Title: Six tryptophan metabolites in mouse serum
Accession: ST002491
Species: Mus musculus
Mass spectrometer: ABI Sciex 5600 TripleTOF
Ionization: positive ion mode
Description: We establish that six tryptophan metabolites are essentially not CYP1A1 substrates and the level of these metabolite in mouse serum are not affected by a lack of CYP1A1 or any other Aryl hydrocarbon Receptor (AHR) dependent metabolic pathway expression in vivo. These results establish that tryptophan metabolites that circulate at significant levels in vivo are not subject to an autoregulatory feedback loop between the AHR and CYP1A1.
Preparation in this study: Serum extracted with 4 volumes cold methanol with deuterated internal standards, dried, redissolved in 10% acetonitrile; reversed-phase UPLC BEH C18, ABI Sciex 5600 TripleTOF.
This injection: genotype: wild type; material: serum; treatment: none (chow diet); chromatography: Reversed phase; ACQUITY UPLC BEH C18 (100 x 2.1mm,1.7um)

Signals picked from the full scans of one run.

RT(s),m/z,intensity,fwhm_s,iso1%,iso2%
979,279.2320,6.9e4,8,24,-
979,744.5531,1.1e4,85,54,-
979,261.2212,3.0e3,8,-,-
979,780.0685,2.8e3,18,-,-
982,335.1512,6.8e3,13,-,-
982,770.5681,6.3e3,88,47,-
984,766.5364,3.5e3,57,-,-
984,823.5433,2.5e3,28,70,-
987,283.2636,3.8e3,8,-,-
989,538.3857,6.3e3,18,-,-
992,510.3917,2.0e4,10,-,-
992,468.3452,6.7e3,10,-,-
992,532.3705,2.5e3,8,-,-
992,853.5538,2.2e3,65,-,-
995,650.4382,1.5e4,10,35,14
995,754.5371,6.2e3,67,-,-
995,746.5620,2.2e3,54,-,-
997,355.2850,4.6e4,8,25,-
997,263.2375,1.2e4,10,-,-
997,337.2748,1.1e4,10,-,-
997,377.2669,1.1e4,10,-,-
997,672.4218,4.5e3,10,46,-
997,539.3909,2.5e3,18,-,-
1000,576.4046,2.7e3,10,-,-
1002,755.5414,3.6e3,57,-,-
1002,846.5465,3.2e3,23,-,-
1005,756.5532,7.6e4,91,43,-
1005,367.1896,6.7e3,10,-,-
1005,369.1860,3.4e3,10,-,-
1008,792.5837,5.3e3,78,-,-
1008,336.3263,4.9e3,16,25,-
1008,852.5513,3.5e3,49,-,-
1010,443.3337,4.8e3,23,29,-
1010,906.5673,2.3e3,93,-,-
1015,622.4060,3.2e3,13,-,-
1015,812.5381,2.4e3,65,-,-
1018,338.3418,3.8e4,26,24,4
1018,399.3075,3.2e3,23,28,-
1018,772.5505,3.0e3,31,35,-
1021,538.3861,5.0e4,10,30,-
1023,256.2633,3.1e3,10,-,-
1028,329.2477,1.4e5,10,29,3
1028,385.1667,7.2e3,10,30,40
1028,311.2370,6.5e3,10,-,-
1031,787.6045,2.5e3,10,-,-
1033,822.5330,2.4e3,23,-,-
1036,255.2319,1.4e4,13,20,-
1036,237.2214,9.7e3,13,-,-
1036,352.1789,4.3e3,13,-,-
1036,826.5356,3.5e3,109,72,-
1039,740.5212,5.6e3,137,-,-
1041,580.4331,8.3e3,16,39,-
1041,445.3673,2.9e3,57,-,-
1044,822.5551,2.8e3,49,-,-
1044,694.4626,2.8e3,13,-,-
1044,787.6111,2.2e3,18,71,-
1049,892.5916,2.6e3,13,-,-
1052,269.2267,4.6e3,10,-,-
1052,812.5390,2.8e3,28,-,-
1054,820.5953,2.5e3,21,-,-
1059,305.2475,5.8e4,10,19,-
1059,361.1670,5.3e3,18,-,-
1059,287.2375,4.3e3,10,-,-
1059,363.1609,2.6e3,10,-,-
1059,840.5616,2.3e3,18,-,-
1062,823.5473,2.5e3,47,-,-
1062,849.5550,2.4e3,18,-,-
1065,478.3288,5.4e3,41,-,-
1065,818.5641,3.0e3,21,-,-
1065,848.5628,2.7e3,52,-,-
1070,431.7488,4.3e3,21,-,-
1070,552.4023,3.1e3,13,36,-
1072,810.5300,3.4e3,44,-,-
1075,835.0321,3.2e3,18,-,-
1075,819.5773,2.6e3,23,-,-
1075,804.0178,2.5e3,52,-,-
1075,430.7474,2.4e3,52,-,-
1077,606.4487,4.5e3,13,-,-
1077,744.5452,2.6e3,34,-,-
1077,798.5493,2.3e3,26,-,-
1080,788.5407,2.9e3,16,-,-
1083,806.5696,1.2e6,85,-,-
1083,828.5510,1.2e5,16,60,20
1083,780.5510,1.2e5,16,47,-
1083,281.2473,7.0e4,13,23,-
1083,832.5836,6.4e4,145,45,22
1083,369.3517,5.0e4,73,27,6
1083,263.2366,4.0e4,13,20,-
1083,854.5680,2.1e4,52,61,35
1083,337.1672,1.6e4,13,27,45
1083,778.5354,1.2e4,122,46,-
1083,245.2255,5.1e3,13,-,-
1083,806.0532,4.7e3,10,-,-
1083,812.0354,3.1e3,16,124,-
1083,913.8541,2.4e3,16,-,-
1083,844.5356,2.4e3,21,-,-
1085,807.5726,1.8e6,16,-,-
1085,760.5747,2.4e5,10,-,-
1085,809.5815,4.1e4,93,20,6
1085,790.5637,1.1e4,62,66,-
1085,829.0508,5.2e3,16,-,-
1085,818.5758,5.1e3,104,-,-
1085,802.5333,4.4e3,13,53,-
1085,876.5518,3.9e3,13,51,-
1085,767.5596,3.6e3,47,-,-
1085,770.5724,3.4e3,21,-,-
1085,788.6631,3.2e3,13,-,-
1085,820.5822,2.8e3,18,-,-
1085,826.5486,2.3e3,31,-,-
1088,331.2636,1.5e4,10,29,-
1088,803.9980,4.1e3,23,-,-
1088,423.2635,2.8e3,28,-,-
1088,817.0487,2.7e3,26,-,-
1088,809.6339,2.7e3,21,-,-
1090,814.8026,7.0e3,62,61,-
1093,891.8172,7.1e3,49,-,-
1093,892.8705,3.3e3,16,-,-
1093,857.5913,3.2e3,16,-,-
1093,805.0573,2.9e3,28,-,-
1093,797.5446,2.2e3,18,-,-
1096,796.5879,2.3e3,39,-,-
1098,803.6064,3.5e3,23,57,65
1098,822.5377,3.4e3,16,55,-
1098,812.0264,3.2e3,34,-,-
1098,817.5591,2.9e3,47,80,-
1101,792.5459,2.6e3,16,-,-
1103,834.5229,2.6e3,18,-,-
1103,810.0279,2.6e3,16,-,-
1106,787.5203,3.0e3,21,-,-
1106,432.7466,3.0e3,41,-,-
1106,786.5653,2.6e3,39,-,-
1106,431.2497,2.2e3,54,-,-
1109,892.8736,3.4e3,23,-,-
1109,432.2485,2.4e3,39,-,-
1111,552.4021,3.1e4,10,33,5
1111,574.3871,3.6e3,8,-,-
1111,834.5314,3.4e3,31,-,-
1111,385.1670,2.7e3,21,-,-
1111,408.7470,2.5e3,49,-,-
1111,795.5643,2.3e3,16,-,-
1114,812.0335,3.6e3,41,-,-
1114,801.5486,2.3e3,26,-,-
1116,756.1581,5.4e3,18,-,-
1116,770.5704,4.3e3,34,-,-
1116,502.3318,2.7e3,31,-,-
1116,816.8257,2.4e3,16,-,-
1119,733.5555,4.4e3,47,-,-
1122,793.5583,7.0e3,36,-,-
1122,786.5317,4.9e3,18,-,-
1122,770.0600,2.8e3,21,-,-
1122,730.5916,2.5e3,18,-,-
1124,890.7638,9.5e3,75,-,-
1124,766.5543,8.7e3,78,-,-
1124,762.5807,4.3e3,62,-,-
1124,431.7493,3.8e3,57,-,-
1124,798.5268,3.2e3,26,-,-
1124,479.3327,3.1e3,23,-,-
1124,866.5832,2.8e3,13,-,-
1124,765.5216,2.7e3,18,-,-
1127,808.5771,2.5e5,75,-,-
1127,804.9988,4.2e3,18,-,-
1127,782.0677,2.7e3,18,-,-
1129,357.3003,1.1e4,10,-,-
1129,841.3431,5.2e3,44,-,-
1129,811.0304,4.5e3,57,92,-
1129,407.7482,3.5e3,39,67,-
1129,339.2879,3.4e3,10,-,-
1129,779.5501,2.3e3,21,-,-
1132,761.5785,2.4e4,73,-,-
1132,478.3287,7.6e3,62,-,-
1132,767.5652,6.7e3,39,-,-
1132,768.5563,6.4e3,49,-,-
1132,729.5899,6.0e3,47,-,-
1132,785.5768,5.3e3,57,-,-
1132,803.9873,3.6e3,31,-,-
1132,790.5798,2.5e3,13,-,-
1132,865.5230,2.4e3,62,-,-
1132,796.5243,2.4e3,21,-,-
1134,759.5732,1.7e6,13,-,-
1134,758.5695,1.2e6,75,-,-
1134,730.5381,1.1e4,39,52,-
1134,732.5504,7.4e3,49,-,-
1134,805.0440,3.8e3,57,-,-
1134,779.5373,3.5e3,26,-,-
1134,797.5217,3.0e3,31,-,-
1134,801.5371,2.7e3,31,113,-
1137,840.2821,8.4e3,65,-,-
1137,769.5565,7.3e3,26,-,-
1137,408.3091,6.3e3,13,-,-
1137,706.5383,3.9e3,26,-,-
1137,578.4156,3.8e3,18,-,-
1137,399.2625,3.6e3,26,28,-
1137,810.5358,3.6e3,26,-,-
1137,431.3835,3.3e3,16,-,-
1137,878.5735,2.5e3,26,-,-
1140,792.5566,5.0e3,31,-,-
1140,794.0599,4.4e3,41,112,-
1140,422.7614,3.9e3,114,61,-
1140,226.1814,2.5e3,10,-,-
1142,787.0321,3.6e3,39,69,-
1142,730.5893,3.4e3,21,-,-
1142,790.5714,3.1e3,10,-,-
1142,731.6017,3.1e3,16,-,-
1142,754.5367,2.5e3,18,-,-
1142,785.5289,2.4e3,21,-,-
1145,398.7627,4.9e3,34,21,-
1145,842.3964,3.8e3,26,-,-
1145,805.0516,3.2e3,13,63,-
1145,872.5403,2.7e3,21,-,-
1145,770.5618,2.5e3,10,-,-
1147,757.1533,4.7e3,28,-,-
1147,778.0433,4.2e3,26,-,-
1147,835.5906,2.7e3,10,-,-
1147,818.0610,2.3e3,21,-,-
1150,781.0552,2.8e3,39,-,-
1150,788.5393,2.8e3,41,-,-
1153,810.5937,3.9e3,8,-,-
1155,880.4731,2.3e3,13,78,-
